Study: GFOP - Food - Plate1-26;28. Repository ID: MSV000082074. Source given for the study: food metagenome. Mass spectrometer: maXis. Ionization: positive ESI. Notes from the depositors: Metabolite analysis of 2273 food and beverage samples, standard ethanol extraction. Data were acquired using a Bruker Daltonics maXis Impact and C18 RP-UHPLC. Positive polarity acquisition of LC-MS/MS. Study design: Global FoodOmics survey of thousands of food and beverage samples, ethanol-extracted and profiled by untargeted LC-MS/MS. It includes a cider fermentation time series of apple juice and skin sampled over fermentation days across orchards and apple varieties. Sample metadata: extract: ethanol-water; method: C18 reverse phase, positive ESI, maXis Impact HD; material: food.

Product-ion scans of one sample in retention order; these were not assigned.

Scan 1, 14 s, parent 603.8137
[
80.948:14
134.019:21
177.061:17
191.040:19
191.076:100
196.864:47
198.861:33
200.042:42
219.082:33
254.824:83
256.819:77
258.819:24
372.735:15
569.274:37
570.276:15
581.828:38
582.333:21
582.838:24
]

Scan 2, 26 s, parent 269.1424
[
70.066:8
83.061:3
110.071:100
111.074:7
121.065:23
122.071:6
127.088:3
129.100:4
138.065:4
155.090:3
156.078:9
166.061:15
178.132:10
207.088:4
223.155:8
234.125:5
251.151:12
253.095:13
]

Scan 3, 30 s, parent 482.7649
[
84.081:34
110.071:100
120.079:23
129.102:27
156.078:19
166.061:27
207.124:75
211.119:32
228.145:50
235.118:69
269.160:61
286.163:43
300.162:16
337.213:17
365.201:32
366.211:32
403.217:16
482.766:40
]

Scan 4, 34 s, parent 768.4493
[
147.076:4
244.129:35
245.132:6
488.801:5
489.300:4
519.315:9
561.839:5
590.346:4
632.893:6
633.391:6
638.380:4
646.889:25
647.390:22
647.892:8
729.451:4
759.944:6
760.444:4
768.448:100
]

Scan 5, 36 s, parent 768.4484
[
147.077:7
231.123:5
244.129:49
245.133:6
436.230:4
488.802:9
489.294:5
519.319:12
632.897:8
638.375:4
646.890:31
647.389:27
647.888:12
679.355:5
746.471:4
759.935:6
760.445:4
768.448:100
]

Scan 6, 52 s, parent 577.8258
[
110.072:50
129.102:9
147.076:29
183.150:7
227.104:10
231.122:8
235.119:19
244.129:100
245.132:14
330.191:15
442.270:8
456.264:9
458.286:12
509.296:9
509.795:7
564.326:6
569.318:8
577.825:35
]

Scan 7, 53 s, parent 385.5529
[
70.066:9
84.045:7
86.097:4
110.071:100
111.074:6
129.102:8
130.050:8
147.076:7
152.143:4
155.094:7
183.149:10
227.103:8
231.124:27
232.127:4
235.119:14
244.130:4
266.125:6
330.193:10
]

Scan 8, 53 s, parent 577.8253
[
110.071:51
147.076:31
183.149:6
227.102:10
231.124:10
235.119:19
244.129:100
245.132:14
330.192:11
436.233:5
442.267:6
456.264:9
458.287:7
509.296:8
509.799:5
564.328:6
568.821:7
577.827:35
]

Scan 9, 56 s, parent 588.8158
[
110.071:63
183.150:21
187.108:50
202.082:62
235.118:29
244.129:17
257.125:14
285.120:100
286.123:15
303.131:60
330.193:18
384.188:24
402.199:17
520.288:21
520.790:17
579.811:40
580.314:31
588.815:65
]

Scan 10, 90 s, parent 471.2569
[
70.067:6
86.097:6
115.049:4
130.052:4
147.077:47
148.081:4
227.105:9
228.134:5
244.089:5
244.129:100
245.132:14
]

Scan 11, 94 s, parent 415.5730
[
70.067:6
84.081:13
110.070:9
127.086:15
129.102:100
130.105:10
147.077:6
147.113:10
155.120:5
201.086:5
216.132:14
227.160:6
231.120:14
244.130:9
244.166:19
246.164:7
251.153:8
315.199:7
]

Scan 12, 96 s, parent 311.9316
[
72.082:7
84.081:22
129.075:5
129.102:100
130.085:11
130.105:9
147.111:10
149.058:4
155.118:3
157.098:5
183.150:6
210.156:4
216.135:9
228.167:4
237.157:3
244.165:17
249.158:5
297.196:6
]

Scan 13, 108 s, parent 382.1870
[
84.045:4
84.080:5
86.097:5
102.056:5
110.071:10
129.102:23
150.059:6
181.060:5
195.111:3
201.126:7
202.084:100
203.088:13
213.088:4
227.064:3
231.127:10
240.135:4
261.096:4
371.172:4
]

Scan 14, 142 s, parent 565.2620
[
373.174:7
390.208:6
418.212:7
419.198:5
436.213:41
437.225:13
565.260:100
]

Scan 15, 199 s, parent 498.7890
[
110.071:78
129.102:5
133.061:9
138.066:8
166.086:4
178.134:32
201.123:4
206.129:5
223.155:100
226.119:4
231.124:5
242.149:5
243.134:6
251.150:62
253.118:7
290.161:8
338.183:7
485.249:5
]

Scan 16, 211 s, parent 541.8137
[
70.066:5
105.066:4
129.101:11
130.050:7
147.077:38
169.132:4
181.061:3
216.097:15
216.134:15
227.103:10
244.128:100
245.132:14
303.130:9
431.225:4
502.296:3
512.280:7
530.291:14
531.298:4
]

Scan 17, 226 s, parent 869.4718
[
226.118:35
355.161:72
356.164:12
426.235:11
454.229:66
455.233:15
525.266:34
567.313:27
596.340:16
624.334:67
625.338:25
682.341:13
699.366:100
700.369:39
709.424:10
737.418:40
738.421:18
869.472:99
]

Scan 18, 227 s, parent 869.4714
[
226.118:41
355.161:81
356.163:14
426.234:11
454.229:74
455.232:18
525.266:34
526.269:11
567.313:28
596.339:17
624.334:69
625.337:24
682.342:13
699.366:100
700.369:39
737.418:39
738.421:15
869.471:78
]

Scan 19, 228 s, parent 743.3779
[
136.075:38
169.133:32
181.097:24
197.128:45
209.091:6
231.169:19
233.129:7
258.108:6
264.135:6
275.102:12
280.165:9
292.129:54
328.223:100
404.149:5
421.172:37
457.266:23
617.291:9
658.324:5
]

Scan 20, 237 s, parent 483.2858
[
70.066:16
86.097:9
126.055:7
183.149:29
195.112:8
211.143:28
215.138:100
216.142:13
230.113:7
284.124:5
294.181:9
308.197:21
309.199:5
312.191:9
391.233:12
409.243:16
426.270:9
440.250:5
]

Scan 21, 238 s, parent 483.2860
[
70.066:15
86.097:9
126.055:6
169.133:5
183.149:27
195.112:8
211.144:30
215.139:100
216.142:14
230.113:7
294.181:8
308.197:21
309.199:5
312.191:10
391.234:12
409.245:15
426.270:8
440.249:6
]

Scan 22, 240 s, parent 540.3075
[
70.066:8
86.097:12
141.102:12
155.117:21
183.113:14
183.149:9
195.112:8
200.139:80
201.142:9
211.144:9
215.138:100
216.142:13
228.134:11
308.196:17
326.206:11
391.234:11
409.244:16
537.302:16
]

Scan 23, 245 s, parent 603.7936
[
70.066:12
86.097:7
104.054:7
129.102:20
136.074:7
146.059:9
159.091:19
174.088:8
183.147:21
188.070:100
189.073:10
202.082:11
205.095:32
211.141:13
215.139:7
318.181:9
326.208:7
415.238:17
]

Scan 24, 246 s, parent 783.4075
[
136.075:22
147.076:14
217.133:34
218.136:6
235.144:26
244.129:100
245.129:32
246.131:5
263.138:20
360.191:10
502.276:7
530.282:12
530.783:9
652.341:31
652.843:25
653.344:11
703.351:5
783.407:11
]

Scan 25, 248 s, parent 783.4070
[
136.075:23
147.076:14
217.133:39
235.143:27
244.129:100
245.129:35
263.137:19
337.223:6
360.192:9
502.278:5
530.282:12
530.782:10
640.365:6
652.342:24
652.842:22
653.345:9
703.353:5
783.404:8
]

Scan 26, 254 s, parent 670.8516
[
136.075:21
173.128:60
201.123:100
202.126:11
217.133:20
235.143:10
245.127:12
270.119:34
300.191:55
337.223:15
365.218:10
439.729:11
480.256:11
502.277:14
521.260:12
537.278:11
634.329:70
635.332:26
]

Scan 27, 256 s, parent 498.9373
[
70.067:9
120.080:100
121.085:12
129.102:33
141.102:17
169.096:17
186.123:16
199.107:15
217.133:29
219.148:45
220.152:7
227.102:32
245.127:11
247.143:21
258.145:9
326.170:12
461.271:11
467.254:10
]

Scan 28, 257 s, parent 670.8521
[
110.071:11
136.075:23
173.128:69
201.123:100
202.127:12
217.132:26
235.144:10
245.127:13
270.118:33
300.191:50
337.224:20
365.217:10
439.728:11
480.255:12
502.276:15
521.258:12
634.329:63
635.332:24
]

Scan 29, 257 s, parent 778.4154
[
136.075:80
169.133:24
181.097:49
197.128:21
258.108:21
275.102:19
292.128:100
293.132:18
421.170:59
422.174:13
534.254:14
568.333:28
568.834:20
647.338:13
730.375:12
769.433:22
770.434:11
778.418:57
]

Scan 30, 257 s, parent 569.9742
[
70.066:8
120.081:100
121.084:9
129.102:24
133.060:6
141.102:16
169.097:18
186.123:11
199.107:17
217.133:34
219.148:67
220.151:10
227.102:35
240.134:9
245.127:15
247.143:26
326.171:17
333.192:6
]
